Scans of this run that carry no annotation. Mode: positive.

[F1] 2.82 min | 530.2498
M/Z	86.0550	86.0906	120.0733	129.0947	132.0571	136.0558	143.1089	155.0726	155.1083	159.0680	171.0668	183.1047	185.0809	185.1540	187.0607	189.0766	201.1106	213.0751	213.1476	229.1031	237.1469	243.0832	270.1653	286.1228	302.1165	303.1176	371.2071	399.1985
INTENSITY	169	328	228	309	989	130	154	177	270	168	216	144	278	999	265	156	160	298	457	257	155	261	328	379	546	125	302	197

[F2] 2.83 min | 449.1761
M/Z	86.0535	86.0910	103.0482	110.0651	115.0799	116.0636	117.0650	120.0737	121.0764	127.0788	129.0946	132.0594	136.0657	138.0478	141.0564	143.1094	155.0739	159.0666	159.0997	171.0669	175.0783	187.0602	214.0825	235.0938	263.1226	264.1256	288.1179	294.0893
INTENSITY	38	40	57	35	40	295	23	999	94	44	62	23	45	25	120	22	33	134	22	25	22	107	23	68	127	29	32	25

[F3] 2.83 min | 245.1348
M/Z	82.0595	84.0765	86.0904	96.0739	98.0204	103.0470	110.0655	112.0857	120.0745	126.0871	127.0793	128.0993	129.0998	132.0946	141.0150	141.0939	144.0721	153.0869	159.0225	167.1461	181.0904	191.0354	193.1222	195.0815	207.0807	211.0565	226.0716	243.1174
INTENSITY	347	270	999	144	179	198	184	142	229	160	274	690	205	132	179	193	182	205	302	134	184	139	163	206	187	189	166	139

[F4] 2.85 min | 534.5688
M/Z	86.0903	110.0635	120.0722	127.0801	129.0943	132.0572	136.0535	137.0584	147.0490	155.0720	157.0878	171.0660	173.1183	187.1325	189.0755	197.1163	201.1113	207.0851	211.1304	240.1243	244.1156	292.1468	292.1830	312.0278	330.0398	364.0367	407.1502	414.0863
INTENSITY	317	183	243	149	418	373	999	170	137	167	142	277	153	205	293	166	272	136	190	158	158	150	249	221	300	155	138	241

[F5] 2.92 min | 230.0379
M/Z	80.0359	81.0331	84.0662	86.0824	91.0371	95.0661	97.9722	99.0735	101.0537	120.0590	120.0747	127.0632	130.0420	138.0679	139.0997	142.0449	145.0468	150.9891	155.0902	156.0916	160.0490	167.0299	168.0189	181.0664	183.0800	184.0819	185.0354	211.1058
INTENSITY	128	122	196	127	286	115	122	172	151	215	115	491	295	464	113	136	116	110	609	121	243	115	124	156	999	133	373	115

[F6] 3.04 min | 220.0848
M/Z	79.9367	81.0550	82.0513	84.0760	87.0224	88.0472	91.0494	93.0630	102.0500	103.0475	104.0472	107.0006	110.0551	112.0789	120.0730	121.0739	125.0373	127.1020	130.0539	131.0428	133.0236	142.0122	151.0334	156.0641	166.0507	195.0825	196.0873	213.1303
INTENSITY	125	124	122	259	110	120	110	147	160	209	277	115	130	140	999	214	122	129	154	124	362	120	137	119	110	170	122	119

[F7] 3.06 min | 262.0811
M/Z	91.0476	103.0466	120.0417	120.0726	130.0558	138.0494	153.0914	154.0648	160.0394	169.0482	175.1147	192.0677	199.0512	199.1070	207.0807	216.0533	217.0623	218.0667	219.0777	220.0812	227.0658	234.0859	235.0721	236.0761	244.0741	245.0723	249.0703	262.0807
INTENSITY	13	13	26	40	16	17	15	21	23	20	17	14	19	15	13	52	551	162	229	46	16	20	101	38	43	16	15	999

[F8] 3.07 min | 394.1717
M/Z	84.0756	86.0899	102.0477	103.0469	110.0633	115.0128	116.0638	120.0730	121.0763	129.0934	130.0586	132.0935	136.0673	138.0839	155.1062	166.0767	175.0750	183.1013	197.0909	201.1107	202.1144	211.1317	217.0809	229.1015	235.0938	245.1108	247.1138	263.0869
INTENSITY	70	90	45	55	66	39	67	999	72	50	48	74	124	43	47	77	49	63	43	361	42	53	67	44	51	51	263	79

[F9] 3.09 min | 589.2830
M/Z	86.0915	120.0729	129.0945	136.0650	143.1095	155.0741	157.1242	169.1236	171.0660	171.1012	173.1202	185.1176	186.1208	189.0731	197.1152	199.1698	201.1121	215.1261	217.0692	217.1225	227.1650	229.1043	235.0788	242.1359	243.1382	286.1236	309.1587	327.2199
INTENSITY	276	333	440	296	612	241	999	169	238	377	181	841	214	206	241	162	213	170	325	160	210	341	429	930	159	216	161	322

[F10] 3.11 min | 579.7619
M/Z	86.0583	120.0785	121.0824	129.0995	132.0625	143.0782	143.1152	155.0762	171.0736	171.1090	187.0675	188.0991	199.0668	201.1190	216.0936	217.0772	249.1195	250.1207	277.1128	278.1146	317.1777	334.1325	335.1346	345.1726	362.1930	419.2175	420.2193	447.2123
INTENSITY	82	703	72	208	271	163	145	111	240	67	132	108	67	83	204	117	530	82	629	88	67	999	259	85	75	296	109	73

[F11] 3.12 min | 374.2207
M/Z	84.0428	84.0772	86.0945	102.0529	110.0679	116.0681	117.0671	120.0787	124.0734	129.1011	130.0491	132.0984	157.1307	159.0864	171.0734	172.0806	183.1011	194.0908	197.1244	199.1008	215.1357	225.1184	242.1445	243.0841	243.1284	244.1305	252.1322	263.1349
INTENSITY	177	208	657	103	281	316	116	999	129	177	106	507	158	130	165	129	106	109	881	116	621	172	109	216	532	110	130	184

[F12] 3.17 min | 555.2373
M/Z	120.0782	127.0849	129.0988	136.0699	147.0545	155.0778	183.1450	185.1609	201.1174	202.1025	211.1376	224.0836	244.1228	266.0938	278.0924	295.1181	296.1209	297.1153	301.0782	319.0883	383.1824	407.1685	408.1692	425.1767	426.1830	437.1268	438.1277	537.2289
INTENSITY	106	83	126	119	566	90	286	110	93	117	92	179	203	161	275	999	156	108	133	183	130	261	86	261	95	101	105	183

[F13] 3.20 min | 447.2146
M/Z	86.0904	120.0719	129.0937	132.0944	141.0568	166.0748	173.1175	174.1195	183.1009	187.0957	193.0043	201.1101	202.0350	211.0146	212.0787	229.0253	229.1035	231.0830	237.0690	242.0971	247.1120	263.1228	267.0930	270.0896	285.0587	288.1002	304.1429	350.1474
INTENSITY	190	77	173	91	95	92	999	74	71	105	70	276	195	81	70	65	83	66	119	63	129	84	303	122	64	72	97	104

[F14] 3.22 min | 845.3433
M/Z	129.0913	132.0557	155.0702	162.0673	171.0648	268.1082	318.1224	334.1133	387.1727	415.1656	447.1590	448.1547	462.1011	499.1498	504.1695	516.1760	544.2017	545.2020	589.2561	601.2225	617.2438	630.2480	686.3010	687.3038	714.2930	715.2970	748.2961	845.3439
INTENSITY	31	59	40	29	71	90	54	53	53	74	56	33	39	32	59	38	92	33	68	45	88	42	147	38	164	82	51	999

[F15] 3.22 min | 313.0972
M/Z	84.0767	93.0623	103.0458	110.0618	115.0480	120.0732	121.0739	127.0743	130.0547	136.0661	137.9921	143.0627	144.0705	145.0719	147.0490	156.1244	170.0495	172.0306	181.0646	182.0639	197.1136	198.1021	199.0734	200.0779	210.0878	265.1412	298.0750	299.0695
INTENSITY	26	37	77	33	31	581	60	40	45	53	34	104	999	44	29	30	29	27	46	107	37	26	39	40	27	29	35	27

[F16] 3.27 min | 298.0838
M/Z	120.0742	129.0367	130.0221	135.0217	143.0641	144.0726	145.0756	147.0462	159.0479	169.0302	170.0860	184.0404	186.0552	196.0376	211.0488	212.0359	213.0639	236.0436	237.0454	238.0592	239.0433	240.0466	253.0676	254.0699	263.0534	264.0368	281.0622	282.0645
INTENSITY	31	36	42	38	37	245	32	77	37	41	42	121	49	38	179	29	82	229	41	398	561	81	44	30	30	125	999	134

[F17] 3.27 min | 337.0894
M/Z	84.0766	86.0923	91.0474	103.0470	120.0735	121.0769	127.0805	129.0942	130.0586	132.0739	136.0539	137.0565	142.0801	144.0717	146.0509	148.0528	149.0558	153.0911	159.0828	161.0681	169.0860	178.0745	185.0823	190.0754	204.1109	209.0794	221.0795	337.0885
INTENSITY	156	70	46	44	184	87	50	82	120	81	999	58	46	186	84	400	110	88	64	49	52	105	49	46	263	101	51	204

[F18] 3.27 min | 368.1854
M/Z	84.0744	105.0640	107.0448	110.0650	111.0856	112.0779	116.0637	117.0702	120.0734	122.0765	127.0793	129.0933	136.0674	138.0530	139.0849	144.0711	151.0290	161.0492	162.0822	169.1234	171.1087	178.0740	179.0704	181.1119	199.0972	207.1006	235.1164	245.0623
INTENSITY	63	50	54	163	58	62	999	73	464	50	79	132	82	52	50	144	241	63	69	61	101	74	80	107	52	140	99	52

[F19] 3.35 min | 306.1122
M/Z	86.0934	97.9860	103.0513	110.0680	112.9727	116.0642	120.0773	128.1037	129.0977	130.0615	132.0762	133.0246	144.0755	146.0541	152.0738	156.0739	159.0847	165.1014	170.0514	172.0714	176.0618	177.1370	216.0800	235.1129	259.0798	269.1028	281.1347	306.1112
INTENSITY	424	225	260	333	240	290	699	258	242	360	333	227	999	299	234	272	410	278	422	231	227	274	223	229	307	231	235	231

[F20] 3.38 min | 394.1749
M/Z	86.0915	110.0630	120.0377	120.0733	121.0766	129.0948	130.0585	133.0518	136.0685	141.0968	146.0527	146.0897	155.1088	156.0982	156.1126	157.0908	166.0777	167.0728	183.1013	184.0869	185.0836	197.1194	201.1123	202.1137	217.0863	229.1099	247.1172	340.1483
INTENSITY	210	56	106	400	77	196	61	75	55	72	67	54	350	63	54	93	150	68	67	90	74	88	999	71	55	56	54	62

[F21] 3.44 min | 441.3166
M/Z	86.0975	116.0717	120.0839	121.0853	129.1039	136.0770	159.0801	166.0937	169.1370	171.0777	172.0920	183.1522	185.1338	185.1685	197.1335	199.1859	201.1303	211.1497	213.0788	213.1640	214.1676	227.1810	229.1598	230.1620	231.1747	245.1197	299.1174	327.2091
INTENSITY	389	162	474	106	218	167	101	133	142	85	83	148	109	747	119	174	98	203	159	354	114	92	999	131	101	90	340	93

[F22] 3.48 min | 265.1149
M/Z	103.0605	120.0884	130.0758	140.0572	144.0932	147.0163	147.0966	153.0041	159.0768	167.0722	182.0942	185.0841	186.0897	193.0901	205.0911	206.0973	207.1034	208.1105	209.1203	219.1058	220.1104	221.1197	230.0974	235.1017	247.1041	248.1078	249.1087	265.1152
INTENSITY	33	38	80	37	34	35	32	28	33	181	44	121	29	115	83	999	341	78	59	362	87	32	28	88	439	123	29	632

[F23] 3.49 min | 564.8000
M/Z	84.0863	86.1003	116.0777	120.0882	129.1115	132.0745	136.0816	143.1258	144.0880	162.0990	170.0692	173.0672	173.1397	183.1240	183.1602	185.1783	187.1573	188.0802	193.1095	199.1227	201.1365	207.1267	208.1298	227.1156	235.1244	288.1012	359.1468	423.2506
INTENSITY	290	304	165	952	835	195	457	144	169	319	158	157	173	171	167	240	237	156	216	157	286	999	240	207	332	425	165	214

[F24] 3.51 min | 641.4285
M/Z	86.1019	136.0856	155.0932	183.1618	184.1645	187.0822	199.1202	199.1931	201.1369	205.0975	211.1588	212.1614	213.1760	215.1557	216.1553	227.1913	243.1494	314.1908	318.1877	324.2493	325.2520	409.3418	437.3387	453.3023	528.3370	529.3383	566.3897	641.4277
INTENSITY	101	43	45	612	141	75	66	86	50	48	999	135	58	91	43	67	209	43	156	449	103	81	164	155	215	82	94	369

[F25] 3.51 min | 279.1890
M/Z	84.0515	91.0594	103.0597	104.0628	115.0603	117.0678	120.0883	122.0758	129.1078	130.0731	131.0570	132.0883	142.0936	145.0894	146.0699	147.1018	154.0612	158.1063	175.0988	186.1056	187.1056	203.0945	203.1323	204.1363	218.1201	231.1277	232.1332	234.1113
INTENSITY	85	472	124	69	93	75	526	70	103	210	158	174	78	75	89	136	67	155	419	281	70	90	420	105	69	999	115	68

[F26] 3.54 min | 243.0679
M/Z	91.0459	103.0451	104.0411	116.0369	118.0546	128.0440	130.0543	143.0538	144.0681	145.0639	146.0692	157.0497	170.0567	171.0631	172.0728	173.0775	182.0600	190.0868	197.0630	197.1081	198.0501	199.0530	200.0626	216.0593	217.0640	217.0943	225.0606	243.0687
INTENSITY	60	155	44	44	105	46	135	75	126	218	53	151	357	67	999	134	105	48	51	49	972	198	141	497	68	46	61	332

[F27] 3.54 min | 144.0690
M/Z	89.0312	90.0383	91.0455	92.0502	101.0278	102.0381	103.0447	104.0413	110.0218	115.0444	116.0493	117.0483	118.0537	126.0358	127.0438	128.0397	129.0454	140.9845	142.0549	144.0679
INTENSITY	123	42	255	37	26	35	72	41	22	999	244	664	89	113	301	131	37	20	272	832

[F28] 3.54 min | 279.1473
M/Z	86.0876	91.0445	93.0657	103.0472	105.0612	107.0891	117.0603	120.0706	122.9940	123.0668	128.0516	130.0525	131.0374	134.0606	136.0679	139.0720	143.0598	144.0682	145.0709	149.0110	154.0924	165.0211	186.0808	201.1087	219.0935	231.0922	241.0466	273.0680
INTENSITY	245	241	151	201	207	133	191	850	132	125	127	154	166	185	220	185	166	999	334	177	180	121	245	158	125	256	154	210

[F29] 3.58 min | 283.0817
M/Z	84.0722	96.0711	110.0597	113.8490	115.9371	119.0463	125.0634	132.0225	135.1050	144.0687	145.0724	147.0838	160.0862	165.0894	173.0930	174.0064	183.0718	188.0600	195.0737	197.0555	207.0719	211.0628	212.0652	225.0822	239.0970	267.1311	268.0822	283.0833
INTENSITY	145	187	189	130	130	155	145	129	231	659	571	189	133	140	169	281	358	226	142	179	156	156	231	316	135	225	164	999

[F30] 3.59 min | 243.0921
M/Z	85.0329	90.0410	94.0601	98.0512	103.0448	113.0255	115.0453	116.0411	116.0570	117.0590	120.0708	129.0664	130.0550	136.9836	139.0410	143.0596	144.0680	145.0691	147.0602	154.0614	170.0439	170.1256	174.1125	197.0520	197.1141	198.0526	198.0754	214.9518
INTENSITY	83	73	69	81	168	100	124	75	67	192	106	92	116	68	69	86	999	239	72	89	71	68	213	91	81	80	69	75

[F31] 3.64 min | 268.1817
M/Z	85.1041	86.0567	86.0973	99.9621	103.0513	105.0668	124.0306	136.0930	142.0473	149.1028	150.0782	155.0602	158.1038	162.0486	165.0504	166.0178	169.0712	176.0836	184.0702	186.1933	193.1166	201.0490	228.0406	241.1303	253.0864	265.2113	266.1705	268.1813
INTENSITY	133	144	157	133	121	120	168	120	139	388	130	130	120	121	118	147	164	118	121	120	121	125	127	154	169	125	156	999

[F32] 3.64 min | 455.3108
M/Z	86.0938	102.0535	110.0678	112.0720	116.0673	120.0763	129.0983	130.0800	136.0707	138.0519	155.0772	171.0734	172.0923	173.0884	189.1189	195.1080	199.1007	199.1753	200.1797	211.1351	212.1342	215.1333	227.1703	228.1724	229.1496	230.1528	241.0970	253.1337
INTENSITY	515	87	116	710	320	209	233	131	120	129	113	97	163	105	912	110	89	999	161	93	163	191	556	92	384	98	250	182

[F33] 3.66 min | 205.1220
M/Z	103.0474	115.0499	116.0540	117.0639	118.0618	120.0726	127.0481	128.0569	129.0539	130.0600	132.0742	142.0535	143.0661	144.0744	145.0593	145.0771	155.0547	156.0549	182.0148	190.0626	191.0657
INTENSITY	68	84	36	202	26	23	48	20	29	25	22	29	260	999	47	194	25	20	24	38	20

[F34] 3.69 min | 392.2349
M/Z	86.0911	96.0769	110.0658	112.0777	120.0749	127.0784	129.0965	130.0583	131.0450	153.0919	156.0658	166.0790	167.0698	176.0608	180.0880	181.0882	185.0939	189.0533	189.0954	199.1729	201.1129	212.1359	217.0990	224.0943	233.1537	234.1549	279.0856	279.1547
INTENSITY	380	56	95	58	999	55	102	83	55	63	67	129	61	69	53	52	52	68	54	164	91	58	56	58	166	62	60	144

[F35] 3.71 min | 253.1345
M/Z	80.0322	81.0706	96.0420	97.9863	98.9747	120.0807	123.1134	135.1137	141.0373	144.0825	149.1298	151.0878	154.9363	160.0479	169.0709	172.0263	173.0708	182.0929	184.1077	195.0745	234.9380	235.1270	236.1489	240.9340	245.0575	247.0823	251.1178	253.1358
INTENSITY	134	136	130	157	171	142	145	195	136	189	157	142	136	150	197	145	134	169	136	142	187	179	132	163	159	132	191	999

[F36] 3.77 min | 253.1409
M/Z	74.9320	82.0709	84.0840	88.8885	95.0611	97.0778	110.0704	115.0696	120.0895	123.0811	124.0512	125.0656	126.1323	130.0640	132.9651	158.1286	163.0470	174.0912	183.0706	194.9848	208.0834	208.1494	209.0883	210.0120	212.1232	219.0877	234.9510	253.1402
INTENSITY	137	156	137	154	162	160	209	135	152	150	141	141	139	184	143	150	156	147	188	137	137	160	199	137	145	141	199	999

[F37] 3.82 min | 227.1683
M/Z	86.0922	91.0515	98.0912	103.0478	107.0430	110.0940	113.0285	114.0375	114.0874	115.0922	127.0474	127.0820	129.0986	143.0525	154.1522	155.0678	155.1620	158.0612	161.0392	167.0041	181.0696	182.0778	182.1500	183.0819	214.0491	215.0507	225.1300	227.1648
INTENSITY	438	84	89	72	103	101	94	74	114	115	85	105	71	72	311	92	90	82	82	75	130	999	111	223	838	133	193	71

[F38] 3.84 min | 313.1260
M/Z	84.0821	104.0583	107.0473	112.0417	115.0518	120.0795	125.0274	138.0492	144.0797	145.0852	152.0634	155.0341	156.0109	188.0768	195.0604	206.2037	209.0781	213.0743	214.0717	227.0896	239.1104	242.1912	245.1049	250.0972	254.0709	275.1243	311.1866	313.1241
INTENSITY	138	114	182	114	154	217	107	111	152	109	120	109	121	141	107	107	517	371	169	912	116	113	213	145	123	109	137	999

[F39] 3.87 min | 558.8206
M/Z	84.0786	86.0931	102.0519	110.0687	120.0781	129.0982	136.0710	141.0620	155.1145	159.0735	171.1076	183.1077	184.1131	199.1746	201.1191	203.0970	226.1518	227.1682	228.1676	263.1324	270.1028	272.1535	288.1112	333.0525	334.0558	383.1824	387.1757	391.2238
INTENSITY	94	288	139	112	113	573	113	203	82	83	89	351	90	627	87	108	90	257	90	282	266	88	211	999	105	83	128	106

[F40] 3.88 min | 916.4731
M/Z	86.0937	173.1241	183.1053	201.1190	202.1204	215.1346	228.1288	230.0726	243.1284	244.1308	314.1992	330.1577	343.1531	356.2079	361.1618	415.2435	425.2274	443.2382	444.2390	472.1903	474.2411	538.3101	556.3181	601.2989	603.2836	716.3643	785.3795	916.4720
INTENSITY	197	519	173	957	185	203	219	170	662	185	712	166	370	264	234	211	236	999	248	290	394	259	426	188	189	230	243	994

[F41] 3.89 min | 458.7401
M/Z	86.0940	102.0518	104.0526	110.0684	120.0781	128.1030	129.1005	132.0963	146.0939	155.0760	173.1229	181.0958	185.1623	189.1169	197.1230	201.1186	215.1344	217.1307	221.1246	225.0644	240.0092	243.1302	247.1209	283.1950	290.1520	311.0717	343.1585	439.2510
INTENSITY	268	137	144	182	377	218	238	168	156	146	999	129	187	143	244	388	245	168	139	144	137	244	146	229	129	148	132	139

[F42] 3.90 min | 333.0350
M/Z	90.9128	112.1185	117.0228	119.0427	120.0713	130.0541	154.0485	155.9960	156.0644	173.1120	177.0374	182.0757	196.0913	197.0250	214.0553	215.1006	237.0883	241.0182	242.0933	246.0820	248.0777	251.0957	283.1512	312.0523	317.0801	329.1378	331.1802	333.0339
INTENSITY	110	93	94	97	142	147	117	135	389	103	186	97	94	93	134	134	97	94	95	138	119	108	103	109	124	122	127	999

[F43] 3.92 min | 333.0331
M/Z	91.0448	93.0437	96.0571	97.0905	107.0399	110.0864	120.0692	123.0453	129.0885	134.0843	144.0158	147.1096	162.0327	177.0327	185.0570	187.0569	196.0549	206.1679	216.1093	218.0687	229.1254	239.0727	262.1063	283.1061	286.0840	289.0403	313.1707	333.0325
INTENSITY	152	117	137	129	134	206	273	120	117	182	179	115	177	163	168	118	206	115	120	161	166	139	136	117	145	164	129	999

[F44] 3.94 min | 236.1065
M/Z	93.0604	103.0442	104.0482	107.0413	120.0697	121.0726	131.0379	166.0728
INTENSITY	26	145	21	22	999	109	31	36

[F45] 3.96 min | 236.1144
M/Z	88.0066	90.0851	91.0452	97.1329	103.0486	104.0536	118.0605	120.0733	121.0771	121.1025	123.0838	131.0376	144.0786	148.0055	149.0497	151.1424	152.0399	161.0804	166.0733	167.0685	183.0243	194.0200	200.9280	207.0900	207.9769	208.0140	217.0848	221.0911
INTENSITY	33	32	38	32	120	56	39	999	167	33	36	32	51	32	50	30	32	31	31	32	35	29	33	37	41	31	44	35

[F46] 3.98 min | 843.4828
M/Z	86.0922	120.0765	129.0995	155.1142	183.1077	184.1114	185.1128	217.1118	266.1406	268.1955	296.1879	297.1921	379.2226	380.2262	381.2247	462.2571	463.2605	464.2603	561.3203	562.3253	563.3252	644.3541	645.3583	646.3661	743.4245	744.4263	826.4527	827.4692
INTENSITY	47	38	37	63	781	104	33	33	71	81	572	104	934	238	38	999	315	76	261	93	32	284	111	58	108	67	87	52

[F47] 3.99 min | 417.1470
M/Z	101.0200	114.0349	139.0283	143.0687	144.0769	145.0800	146.0556	188.0652	211.0490	236.1132	256.0686	268.0701	271.0510	274.0920	275.0958	317.1342	339.1177	381.1263	382.1292	399.1364	400.1377	417.1462
INTENSITY	32	34	23	48	999	98	20	46	36	28	34	25	35	194	24	79	59	87	24	264	63	56

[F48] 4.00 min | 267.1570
M/Z	91.0571	95.0476	109.1007	120.0838	121.0781	132.0837	132.9721	135.0571	136.0741	149.0978	151.0064	153.9940	171.9712	181.0580	194.1089	207.0469	208.0464	209.0839	217.0595	230.1134	232.9386	239.1784	249.0267	249.1480	251.0794	252.2273	255.0958	267.1564
INTENSITY	117	112	110	176	112	110	147	139	110	137	112	127	132	112	124	114	119	134	196	119	115	112	115	112	112	115	120	999

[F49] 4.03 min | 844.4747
M/Z	183.1099	184.1125	266.1451	268.1949	280.1606	296.1908	297.1945	349.1808	379.2264	380.2291	381.2335	462.2611	463.2630	464.2661	561.3261	562.3298	644.3613	645.3636	646.3671	743.4277	744.4286	844.4723
INTENSITY	709	75	36	52	26	536	77	22	788	179	35	999	295	43	239	77	326	105	30	142	56	22

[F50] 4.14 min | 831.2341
M/Z	102.0554	120.0800	133.0616	136.0745	155.0829	169.0984	173.1283	199.1433	201.1210	211.1150	211.1465	215.1363	245.1246	260.1213	263.1382	276.1336	277.1150	390.1718	446.2407	567.1921	599.1792	626.2968	644.0113	761.7169	762.3151	789.3687	813.2136	831.2343
INTENSITY	11	14	10	11	12	8	10	8	10	11	8	10	9	9	9	8	8	8	8	8	9	10	12	9	8	8	8	999

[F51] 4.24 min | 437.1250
M/Z	102.0505	110.0696	120.0821	129.1015	136.0617	144.0815	146.0592	181.0690	188.0676	206.0396	213.0685	232.1414	241.1131	262.1288	275.1644	284.0595	294.0545	299.1054	304.2231	306.0501	311.1588	337.1087	338.1122	339.1069	434.1084	435.0847	435.1180	437.1239
INTENSITY	20	36	55	28	21	36	21	22	21	25	21	25	26	21	22	28	27	27	21	34	23	971	277	28	24	32	36	999

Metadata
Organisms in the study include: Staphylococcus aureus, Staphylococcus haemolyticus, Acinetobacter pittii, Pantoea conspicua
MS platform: maXis
Study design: Bacterial isolates from the International Space Station were extracted with 50% methanol and profiled by C18 LC-MS/MS in positive mode. The study pairs metabolomic data with metagenomes of each isolate. Runs include isolate samples, solvent and resuspension buffer blanks.
Sample: extract: 50% methanol; material: bacterial isolate extract; method: C18 reversed phase, positive mode, maXis Impact
Project: Metabolome vs Metagenome Project
